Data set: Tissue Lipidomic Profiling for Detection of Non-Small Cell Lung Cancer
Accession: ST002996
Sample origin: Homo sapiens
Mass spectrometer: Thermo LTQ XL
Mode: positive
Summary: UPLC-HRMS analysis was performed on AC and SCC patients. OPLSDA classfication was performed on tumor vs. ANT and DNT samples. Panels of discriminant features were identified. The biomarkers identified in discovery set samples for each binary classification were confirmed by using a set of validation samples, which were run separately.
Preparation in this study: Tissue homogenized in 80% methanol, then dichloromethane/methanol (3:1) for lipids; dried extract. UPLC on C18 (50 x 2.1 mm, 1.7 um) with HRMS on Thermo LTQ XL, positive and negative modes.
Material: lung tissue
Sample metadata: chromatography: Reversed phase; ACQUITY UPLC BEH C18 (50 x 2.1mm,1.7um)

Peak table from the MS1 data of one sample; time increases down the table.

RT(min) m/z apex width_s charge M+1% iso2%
5.51 854.5658 6.6e6 8 1 65 -
5.51 663.4527 5.3e6 12 1 50 -
5.51 746.5107 4.8e6 8 - - -
5.51 778.5740 2.5e6 10 - - -
5.51 1006.6664 1.7e6 8 - - -
5.51 680.4806 1.6e6 26 - - -
5.51 453.3249 1.2e6 39 - - -
5.54 742.5735 9.4e6 8 - - -
5.54 884.6139 2.2e6 10 - - -
5.54 291.2164 1.3e6 34 - - -
5.54 521.5124 8.4e5 10 - - -
5.58 313.2735 8.4e6 10 1 25 -
5.58 760.2010 3.2e6 10 1 78 64
5.61 627.5342 1.7e6 19 - - -
5.65 124.9999 8.4e6 22 - - -
5.65 185.0573 3.3e6 28 - - -
5.65 226.1200 1.3e6 14 - - -
5.69 175.8910 9.0e6 14 - - -
5.69 703.4741 5.0e6 12 - - -
5.69 159.0416 4.4e6 26 - - -
5.69 176.1419 2.7e6 14 - - -
5.69 176.0183 1.2e6 10 - - -
5.69 176.6318 1.1e6 8 - - -
5.69 176.3926 7.2e5 10 - - -
5.72 685.5635 2.1e6 12 - - -
5.72 890.5746 1.8e6 14 - - -
5.72 728.5215 1.6e6 24 - - -
5.72 184.0671 8.4e5 10 - - -
5.75 776.5808 9.1e6 10 1 49 -
5.75 775.5458 8.5e6 18 1 43 -
5.75 738.5071 2.4e6 10 - - -
5.75 613.5196 1.7e6 12 - - -
5.78 768.5878 9.0e6 10 1 48 -
5.78 871.5706 4.3e6 8 - - -
5.78 611.5390 3.2e6 10 - - -
5.78 520.5090 2.9e6 10 - - -
5.81 721.5835 5.4e6 8 1 67 -
5.81 774.5402 2.7e6 10 - - -
5.81 798.5278 2.7e6 12 - - -
5.81 184.0688 1.1e6 20 - - -
5.85 924.2692 1.0e7 10 1 70 65
5.85 195.6395 9.4e6 10 - - -
5.85 783.6702 3.8e6 8 - - -
5.85 195.8903 3.5e6 10 - - -
5.88 804.5501 7.3e6 14 1 53 -
5.91 757.5368 2.2e6 24 - - -
5.91 341.3048 1.8e6 10 - - -
5.95 742.5740 4.2e6 12 - - -
5.95 202.1432 3.3e6 8 - - -
5.98 754.5739 9.8e6 10 - - -
5.98 754.5351 8.8e6 8 1 39 -
5.98 830.5663 8.6e6 8 - - -
5.98 661.5276 8.4e6 10 1 44 -
5.98 904.5904 6.1e6 10 - - -
5.98 780.5890 5.2e6 8 - - -
5.98 740.5576 3.9e6 10 1 38 -
5.98 183.1358 3.5e6 18 - - -
5.98 384.3470 3.2e6 12 - - -
5.98 832.5785 2.6e6 8 - - -
5.98 589.5188 2.4e6 8 - - -
5.98 452.3212 1.6e6 8 - - -
5.98 183.3865 1.4e6 16 - - -
6.02 651.5344 1.2e7 10 1 50 12
6.02 928.5897 1.2e7 8 - - -
6.02 627.5343 7.6e6 10 1 39 -
6.02 786.5275 7.0e6 12 1 72 -
6.02 930.5966 3.3e6 8 - - -
6.02 755.6066 2.6e6 8 - - -
6.05 774.5277 4.1e6 10 - - -
6.05 337.2735 3.6e6 10 - - -
6.05 226.1200 1.3e6 19 - - -
6.08 759.6654 4.9e6 10 - - -
6.08 816.5518 2.0e6 8 - - -
6.08 189.7671 2.0e6 8 - - -
6.12 189.6395 1.2e7 12 - - -
6.12 758.0141 5.4e6 8 - - -
6.12 189.8904 4.2e6 15 - - -
6.15 812.5410 4.6e6 25 1 53 -
6.19 682.5605 6.6e6 10 1 38 -
6.19 820.5862 5.1e6 8 - - -
6.19 698.5122 2.3e6 14 - - -
6.22 710.5084 4.3e6 10 - - -
6.22 736.5844 3.4e6 10 - - -
6.26 806.5687 6.2e6 8 1 48 -
6.26 196.1434 5.7e6 13 - - -
6.26 552.5063 4.1e6 6 - - -
6.26 196.3942 2.6e6 10 - - -
6.26 743.5765 2.0e6 17 - - -
6.29 599.5039 4.1e6 13 1 58 -
6.29 575.5031 1.6e6 8 - - -
6.29 722.5103 1.5e6 11 - - -
6.33 730.5722 3.1e6 8 1 28 -
6.33 176.3950 2.5e6 8 - - -
6.33 842.6308 2.5e6 9 - - -
6.36 736.5094 6.8e6 11 1 47 -
6.36 781.6206 3.8e6 9 1 50 -
6.36 744.5562 2.7e6 9 1 51 -
6.36 748.5803 2.6e6 8 - - -
6.36 361.2734 1.9e6 8 - - -
6.40 100.5088 9.8e6 11 - - -
6.40 341.3050 5.9e6 13 1 21 -
6.40 100.6203 5.2e6 11 - - -
6.40 645.5448 4.2e6 11 1 45 -
6.40 625.5192 3.4e6 11 1 50 -
6.40 653.5488 3.4e6 13 1 39 -
6.40 930.6053 2.9e6 13 1 80 -
6.40 100.5072 2.0e6 17 - - -
6.40 583.3244 1.9e6 13 - - -
6.40 735.5625 1.8e6 11 - - -
6.40 100.7317 1.5e6 11 - - -
6.40 781.5914 1.5e6 8 - - -
6.40 603.2940 1.4e6 8 - - -
6.43 792.5525 1.1e7 13 1 57 -
6.43 860.6152 1.1e7 11 1 43 -
6.43 909.5451 2.2e6 11 - - -
6.43 429.3725 2.0e6 19 - - -
6.47 731.6051 4.3e6 13 1 40 -
6.47 824.6163 4.2e6 13 1 53 -
6.47 698.5119 2.3e6 23 1 62 -
6.50 723.5165 5.9e6 10 - - -
6.50 191.6407 3.3e6 10 - - -
6.50 850.6306 1.6e6 8 - - -
6.54 740.5462 9.5e6 8 1 44 -
6.54 526.2929 2.4e6 11 - - -
6.54 844.6207 1.6e6 11 - - -
6.54 191.8916 1.5e6 10 - - -
6.54 508.2824 1.2e6 11 - - -
6.54 187.1292 9.4e5 8 - - -
6.54 538.5190 8.4e5 17 - - -
6.57 607.5079 4.3e6 11 1 36 -
6.57 784.6460 4.2e6 10 - - -
6.57 788.5950 3.9e6 10 - - -
6.57 124.9999 3.6e6 42 - - -
6.61 550.5194 1.8e6 8 - - -
6.61 532.5089 1.3e6 8 - - -
6.61 415.2115 7.3e5 23 - - -
6.64 575.5028 7.1e6 10 1 46 -
6.64 749.6162 5.6e6 10 1 55 -
6.64 554.5145 2.5e6 14 - - -
6.64 771.5134 1.2e6 12 - - -
6.64 313.2735 1.2e6 17 - - -
6.64 736.6076 9.5e5 23 - - -
6.64 179.1279 9.0e5 8 - - -
6.68 778.5355 5.4e6 10 1 47 -
6.68 536.5035 3.5e6 10 - - -
6.68 775.6321 3.2e6 10 1 37 -
6.68 385.3501 1.6e6 52 - - -
6.71 886.5798 8.9e6 10 - - -
6.71 816.5735 7.7e6 10 1 51 24
6.71 780.5891 4.8e6 10 1 58 -
6.71 682.5405 4.6e6 15 1 59 -
6.71 799.5488 2.3e6 10 - - -
6.74 601.5177 9.3e6 10 1 41 -
6.74 826.5580 3.5e6 21 1 45 -
6.74 912.5960 2.8e6 12 1 74 -
6.74 564.3903 2.5e6 8 - - -
6.74 339.2893 2.1e6 15 - - -
6.74 856.5669 1.9e6 8 - - -
6.74 261.2423 1.8e6 48 - - -
6.74 149.0233 1.5e6 65 - - -
6.74 801.6465 1.1e6 17 - - -
6.78 827.6629 8.9e6 10 1 49 -
6.78 807.6374 6.9e6 10 1 52 -
6.78 860.6160 4.5e6 10 - - -
6.78 736.5273 2.9e6 12 - - -
6.78 756.5892 1.1e6 10 - - -
6.82 121.1225 1.1e7 14 - - -
6.82 815.5579 8.9e6 31 - - -
6.82 800.5571 7.1e6 13 1 56 19
6.82 192.1447 3.0e6 11 - - -
6.82 702.5880 2.6e6 11 - - -
6.82 769.1634 1.7e6 11 - - -
6.82 192.3955 1.4e6 11 - - -
6.85 804.5889 2.2e6 8 - - -
6.88 198.6485 3.2e6 13 - - -
6.88 795.2084 1.8e6 13 - - -
6.88 198.8993 1.6e6 13 - - -
6.88 171.1490 9.1e5 40 - - -
6.92 816.5908 6.6e6 8 1 59 -
6.92 764.5555 2.1e6 11 - - -
6.92 274.2738 1.7e6 36 - - -
6.92 612.5928 1.4e6 11 - - -
6.92 167.0127 9.9e5 40 - - -
6.96 494.5659 8.6e6 11 1 45 -
6.96 747.5999 8.0e6 27 1 50 -
6.96 769.5553 5.2e6 8 - - -
6.96 452.3215 3.1e6 50 1 35 -
6.96 754.5369 1.6e6 11 - - -
6.99 384.3471 5.9e6 38 - - -
6.99 445.3672 3.1e6 8 - - -
6.99 738.5438 2.3e6 13 - - -
6.99 738.6231 2.2e6 23 - - -
6.99 228.1957 1.4e6 40 - - -
6.99 807.6060 1.2e6 23 - - -
6.99 102.1281 1.1e6 21 - - -
6.99 144.1017 8.5e5 27 - - -
7.03 860.6157 8.3e6 11 1 52 -
7.03 747.5131 2.4e6 21 - - -
7.03 856.5820 1.9e6 8 - - -
7.03 832.5823 1.5e6 8 - - -
7.03 318.2999 1.2e6 17 - - -
7.03 193.1433 1.1e6 8 - - -
7.03 136.0215 1.0e6 25 - - -
7.06 208.6469 1.2e6 8 - - -
7.10 708.5116 4.4e6 15 1 57 -
7.10 663.3951 3.2e6 9 - - -
7.10 694.4953 2.3e6 11 - - -
7.10 725.0688 1.8e6 17 - - -
7.10 202.6470 1.2e6 11 - - -
7.13 723.5101 9.1e6 11 - - -
7.13 327.0779 9.0e6 11 1 23 -
7.13 721.5056 6.7e6 11 1 41 -
7.13 746.5108 3.8e6 21 - - -
7.13 736.5421 2.8e6 11 1 58 -
7.13 607.3906 2.4e6 11 - - -
7.13 748.5424 1.7e6 11 - - -
7.13 764.5745 1.7e6 12 - - -
7.13 725.0490 1.5e6 15 - - -
7.13 181.3799 1.3e6 17 - - -
7.13 165.8608 1.1e6 8 - - -
7.13 251.0462 1.1e6 9 - - -
7.17 724.5951 9.9e6 15 - - -
7.17 724.5822 5.3e6 15 - - -
7.17 724.4421 3.7e6 17 1 37 -
7.17 364.2605 3.3e6 15 - - -
7.17 181.1289 3.1e6 19 - - -
7.17 724.6143 3.1e6 15 - - -
7.17 368.4248 1.6e6 71 - - -
7.17 266.2838 1.2e6 17 - - -
7.20 502.2926 1.1e7 21 1 30 -
7.20 792.5520 7.1e6 15 1 44 -
7.20 658.5398 6.3e6 13 1 54 -
7.20 361.2734 4.0e6 23 1 20 -
7.20 806.6042 2.9e6 15 - - -
7.20 723.9905 2.2e6 15 - - -
7.24 484.2821 6.6e6 21 1 33 -
7.24 762.5423 2.9e6 13 - - -
7.24 118.0652 7.4e5 10 - - -
7.27 609.5239 7.4e6 12 1 40 -
7.27 674.5110 4.3e6 21 1 49 -
7.31 746.5673 2.5e6 8 - - -
7.31 187.6329 2.1e6 12 - - -
7.31 835.2199 2.1e6 8 - - -
7.31 291.2164 9.3e5 54 - - -
7.31 187.8838 9.2e5 10 - - -
7.34 862.6304 1.0e7 21 1 59 17
7.34 576.4749 8.8e6 8 - - -
7.34 818.6041 6.4e6 6 1 60 -
7.34 282.2789 4.4e6 8 - - -
7.34 764.6389 2.7e6 29 1 50 -
7.34 780.5526 2.3e6 8 - - -
7.34 653.5509 2.3e6 11 - - -
7.34 134.6276 2.2e6 8 - - -
7.34 122.0813 2.1e6 8 - - -
7.38 889.5784 6.3e6 11 1 60 -
7.38 772.5241 4.5e6 13 1 56 -
7.38 782.6029 4.0e6 15 1 42 -
7.41 780.5890 1.0e7 11 1 49 -
7.41 746.5340 8.7e6 11 1 41 -
7.41 734.4621 6.1e6 11 - - -
7.41 734.6953 3.3e6 11 - - -
7.45 183.6396 1.0e7 15 - - -
7.45 124.9999 8.0e6 19 - - -
7.45 735.1113 7.5e6 12 - - -
7.45 185.0573 4.0e6 27 - - -
7.45 734.0431 3.8e6 12 - - -
7.48 734.6767 5.6e6 11 - - -
7.52 734.4814 8.6e6 15 1 39 -
7.52 339.2893 2.7e6 23 - - -
7.52 226.1201 1.3e6 27 - - -
7.52 184.1411 1.1e6 13 - - -
7.55 564.5339 7.5e6 8 1 38 -
7.55 546.5247 4.0e6 13 - - -
7.55 547.5276 2.6e6 8 - - -
7.62 190.1434 8.2e6 15 - - -
7.62 190.3942 3.0e6 15 - - -
7.62 761.6816 2.8e6 8 - - -
7.66 776.5415 9.3e6 8 - - -
7.66 730.5379 5.3e6 8 1 46 -
7.66 761.1644 4.7e6 17 3 73 -
7.66 159.0416 4.6e6 29 - - -
7.66 760.0229 4.1e6 15 1 56 -
7.66 634.5401 2.4e6 19 - - -
7.66 783.5704 2.3e6 23 - - -
7.69 706.5750 5.5e6 13 - - -
7.69 202.6470 2.9e6 15 - - -
7.69 811.2382 1.9e6 13 - - -
7.69 202.8980 1.8e6 11 - - -
7.69 184.0688 1.2e6 15 - - -
7.76 866.5890 4.3e6 11 1 57 -
7.76 748.5485 2.4e6 11 - - -
7.76 756.5541 8.4e5 9 - - -
7.80 720.5528 3.7e6 8 1 39 -
7.80 577.5187 3.6e6 8 - - -
7.80 832.5798 3.2e6 15 - - -
7.80 680.4782 1.9e6 15 - - -
7.80 774.5632 1.1e6 9 - - -
7.83 121.1225 1.2e7 17 - - -
7.83 702.5421 1.1e7 13 1 48 -
7.83 932.6220 1.1e7 8 1 41 -
7.83 655.5661 9.9e6 17 1 49 -
7.83 732.5862 6.1e6 11 1 45 -
7.83 782.5656 6.0e6 15 - - -
7.83 808.6204 3.5e6 8 - - -
7.83 915.5969 3.4e6 8 1 62 -
7.83 930.6058 3.1e6 8 1 61 -
7.83 872.6543 2.2e6 8 - - -
7.87 746.5692 1.0e7 11 1 44 -
7.87 728.5524 9.8e6 23 1 47 -
7.87 862.6300 9.7e6 11 1 57 23
7.87 756.5886 5.9e6 8 - - -
7.87 537.5354 5.8e6 8 1 46 -
7.87 663.4540 5.0e6 17 1 43 -
7.87 384.3471 4.8e6 15 - - -
7.87 765.6425 2.0e6 11 - - -
7.87 772.5226 1.5e6 8 - - -
7.90 629.5492 5.0e6 11 1 49 -
7.90 906.6041 3.5e6 11 1 56 -
7.90 738.6235 2.1e6 32 - - -
7.94 772.5825 1.3e6 11 - - -
7.97 820.5823 3.3e6 13 1 40 -
7.97 864.5704 2.7e6 13 - - -
7.97 768.5867 1.6e6 17 - - -
8.01 787.1884 4.8e6 13 3 149 -
8.01 788.1941 2.2e6 17 3 114 -
8.01 196.7751 1.7e6 13 - - -
8.04 196.6473 1.1e7 17 2 13 -
8.04 196.8982 4.0e6 17 - - -
8.08 785.9949 7.3e6 13 2 117 -
8.08 786.7193 5.7e6 15 1 42 -
8.15 824.6124 7.3e6 15 1 57 -
8.15 579.5340 6.8e6 11 1 46 -
8.15 756.5555 2.8e6 13 - - -
8.15 824.5570 2.7e6 25 - - -
8.15 551.5035 1.3e6 11 - - -
8.18 658.5403 9.0e6 13 1 39 -
8.18 745.6215 6.7e6 11 1 52 -
8.18 710.5936 4.9e6 8 1 43 -
8.18 688.5269 3.6e6 11 1 37 -
8.18 856.5927 3.4e6 8 1 49 -
8.18 660.5535 2.9e6 13 - - -
8.18 839.5665 2.0e6 8 - - -
8.18 597.5247 1.8e6 8 - - -
8.18 548.5405 1.7e6 8 - - -
8.18 502.2930 1.4e6 8 - - -
8.18 634.5402 1.3e6 13 - - -
8.22 758.6035 1.2e7 11 1 46 -
8.22 684.5551 5.9e6 13 1 48 -
8.22 846.6348 3.3e6 13 1 59 -
8.22 782.5689 2.2e6 13 - - -
8.22 888.6450 1.6e6 15 - - -
8.22 740.5183 1.5e6 13 - - -
8.22 566.5507 1.2e6 15 - - -
8.22 836.6688 9.2e5 8 - - -
8.25 577.5185 1.1e7 17 1 46 -
8.25 840.6367 3.1e6 15 1 22 -
8.25 714.5414 2.6e6 15 - - -
8.25 732.5887 1.9e6 13 - - -
8.25 703.5739 9.9e5 15 - - -
8.25 310.3102 9.1e5 29 - - -
8.25 179.6318 8.8e5 17 - - -
8.29 768.4406 1.3e6 8 - - -
8.29 806.5080 1.2e6 10 - - -
8.29 906.6053 1.1e6 9 - - -
8.29 733.5540 9.6e5 16 - - -
8.33 776.6100 1.1e7 15 1 38 11
8.33 192.1355 2.4e6 18 - - -
8.33 754.6186 1.4e6 13 - - -
8.33 341.3050 1.2e6 13 - - -
8.36 589.5666 4.4e6 10 1 41 -
8.36 768.4608 2.7e6 15 1 40 -
8.36 862.6310 2.1e6 22 1 63 -
8.36 192.3864 1.2e6 16 - - -
8.36 767.9619 1.1e6 14 - - -
8.36 336.3257 6.9e5 16 - - -
8.39 780.6335 1.9e6 12 1 50 -
8.39 236.1491 9.6e5 27 - - -
8.39 908.6205 8.9e5 16 - - -
8.39 782.6043 7.3e5 14 - - -
8.43 772.6410 1.2e6 14 - - -
8.43 118.0864 9.8e5 27 - - -
8.43 653.5475 9.3e5 10 - - -
8.43 760.6385 7.3e5 10 - - -
8.46 534.5243 1.1e7 12 1 43 -
8.46 579.5344 8.4e6 10 1 41 -
8.46 872.6517 2.1e6 14 - - -
8.46 179.6409 1.9e6 14 - - -
8.46 719.0939 1.3e6 14 - - -
8.49 603.5339 5.6e6 16 - - -
8.49 790.6357 4.4e6 23 - - -
8.49 122.0813 3.5e6 27 - - -
8.49 631.5651 2.2e6 14 1 47 -
8.49 845.6732 1.5e6 20 - - -
8.49 197.8877 9.8e5 16 - - -
8.49 179.8919 8.9e5 14 - - -
8.49 791.1592 8.0e5 21 - - -
8.53 802.6306 4.1e6 16 1 57 -
8.53 790.4824 3.7e6 16 1 57 -
8.53 790.4621 2.1e6 16 - - -
8.53 719.5116 1.3e6 12 - - -
